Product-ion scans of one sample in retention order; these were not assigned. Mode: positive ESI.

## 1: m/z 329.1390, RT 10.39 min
#	m/z	Rel. Int.
1	102.9932	33
2	123.0164	100
3	133.9685	31
4	137.0314	42
5	138.0421	45
6	149.1063	34
7	158.9422	70
8	181.0691	31
9	183.0422	75
10	190.9476	40
11	197.0616	80
12	211.0800	32
13	239.0538	34
14	255.1109	44
15	283.0479	33
16	327.1330	43
17	327.1748	81
18	327.3325	53

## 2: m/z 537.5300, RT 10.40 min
#	m/z	Rel. Int.
1	90.9452	19
2	110.0074	21
3	123.0171	18
4	226.9366	56
5	228.9447	18
6	249.1005	27
7	277.0567	16
8	281.2840	45
9	282.2656	100
10	295.1396	18
11	298.0649	20
12	351.1674	22
13	469.2360	26
14	534.9584	17
15	535.2287	21
16	535.2767	55
17	535.3278	29
18	535.3941	17

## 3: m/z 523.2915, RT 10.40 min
#	m/z	Rel. Int.
1	90.9486	33
2	123.0156	100
3	134.9804	37
4	161.0383	33
5	216.9032	35
6	235.1201	49
7	271.3082	38
8	281.1200	35
9	307.1406	59
10	313.0876	34
11	319.2190	38
12	395.0170	38
13	407.1640	44
14	421.1746	51
15	520.2473	34
16	521.2632	34
17	521.3384	56
18	523.2982	46

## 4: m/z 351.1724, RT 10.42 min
#	m/z	Rel. Int.
1	123.0143	8
2	158.9389	12
3	177.0686	9
4	179.0529	12
5	205.1099	7
6	216.9058	15
7	223.0795	11
8	226.9356	21
9	268.0495	8
10	284.9457	7
11	291.1083	11
12	291.1413	11
13	305.2112	7
14	349.1516	30
15	349.1870	31
16	349.2318	12
17	349.2765	8
18	351.1685	100

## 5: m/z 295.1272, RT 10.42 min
#	m/z	Rel. Int.
1	90.9470	100
2	123.0149	25
3	148.8078	10
4	149.1271	9
5	158.9425	92
6	179.0112	9
7	179.0493	25
8	192.0845	9
9	195.0800	22
10	205.0632	14
11	207.0834	19
12	216.1337	10
13	226.0665	10
14	226.9381	37
15	237.0956	52
16	258.1335	9
17	293.1216	32
18	293.1606	13

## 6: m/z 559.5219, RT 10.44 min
#	m/z	Rel. Int.
1	90.9461	8
2	123.0133	4
3	200.9397	6
4	226.9351	11
5	239.0749	3
6	241.0606	3
7	268.9424	4
8	298.1228	3
9	313.0152	3
10	341.1287	4
11	352.9544	4
12	385.1713	3
13	475.1473	3
14	557.2297	5
15	557.2803	8
16	557.4083	5
17	557.4697	5
18	559.5162	100

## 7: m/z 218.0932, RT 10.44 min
#	m/z	Rel. Int.
1	80.9158	100
2	82.9138	88
3	83.0077	10
4	90.9461	24
5	108.9612	12
6	148.9123	7
7	160.9998	15
8	162.1084	12
9	203.1223	12
10	218.0923	54

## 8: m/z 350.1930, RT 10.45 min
#	m/z	Rel. Int.
1	80.9163	100
2	121.0367	43
3	123.0159	56
4	148.9943	33
5	170.9255	33
6	179.0486	49
7	181.0608	53
8	210.1010	31
9	213.0733	33
10	216.9041	41
11	217.0272	32
12	226.9350	77
13	233.1080	33
14	237.0946	47
15	268.0453	49
16	291.1110	74
17	291.1438	69
18	307.1487	33

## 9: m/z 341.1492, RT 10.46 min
#	m/z	Rel. Int.
1	107.0583	10
2	133.0777	10
3	155.0451	10
4	165.0323	10
5	176.9704	11
6	180.0520	13
7	183.0435	10
8	200.9686	10
9	209.0612	18
10	210.0671	20
11	217.9067	10
12	224.1991	11
13	273.0625	11
14	297.3361	12
15	339.1397	28
16	339.2233	13
17	339.3355	15
18	341.1466	100

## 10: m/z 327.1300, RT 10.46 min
#	m/z	Rel. Int.
1	79.9915	19
2	80.9132	13
3	90.9466	100
4	132.9674	14
5	155.0508	18
6	158.9406	26
7	183.0447	25
8	191.0389	15
9	192.0186	13
10	197.0604	31
11	235.1274	12
12	267.1044	19
13	279.9817	12
14	286.9458	12
15	325.1535	73
16	325.2001	12
17	325.3217	19
18	327.1266	60

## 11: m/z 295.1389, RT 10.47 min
#	m/z	Rel. Int.
1	80.9210	8
2	90.9476	100
3	124.9922	7
4	158.9417	57
5	169.0213	7
6	179.0433	14
7	181.0647	12
8	193.0712	8
9	195.0814	26
10	196.1150	9
11	209.0594	9
12	219.0816	9
13	226.9368	38
14	235.0772	10
15	235.1135	25
16	237.0944	32
17	293.2101	8
18	295.1425	94

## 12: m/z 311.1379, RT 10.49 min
#	m/z	Rel. Int.
1	80.9171	20
2	83.0557	8
3	90.9473	14
4	107.9419	23
5	114.0638	12
6	137.0340	16
7	138.0365	12
8	181.0637	44
9	184.9644	14
10	195.0856	17
11	222.9723	8
12	237.0956	19
13	251.1496	9
14	255.1060	9
15	309.1190	40
16	309.1535	43
17	309.3100	11
18	311.1354	100

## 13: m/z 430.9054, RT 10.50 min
#	m/z	Rel. Int.
1	90.9478	46
2	123.0179	18
3	158.9526	15
4	183.0863	18
5	185.0670	12
6	226.9376	100
7	237.0960	15
8	247.0352	11
9	253.0339	11
10	267.0389	10
11	293.1790	11
12	294.9142	10
13	323.1414	11
14	353.1374	11
15	358.2431	10
16	429.2043	10
17	429.2776	15
18	429.3354	19

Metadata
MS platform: maXis
Study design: Evaluation of a fecal sampling kit by LC-MS, comparing swab storage solutions of 95% versus 100% ethanol. Kit components (swabs, solutions) and solvents were run as blanks alongside human fecal swab samples.
Sample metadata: run type: blank
Project: 20200205 FecalKit LCMS Evaluation
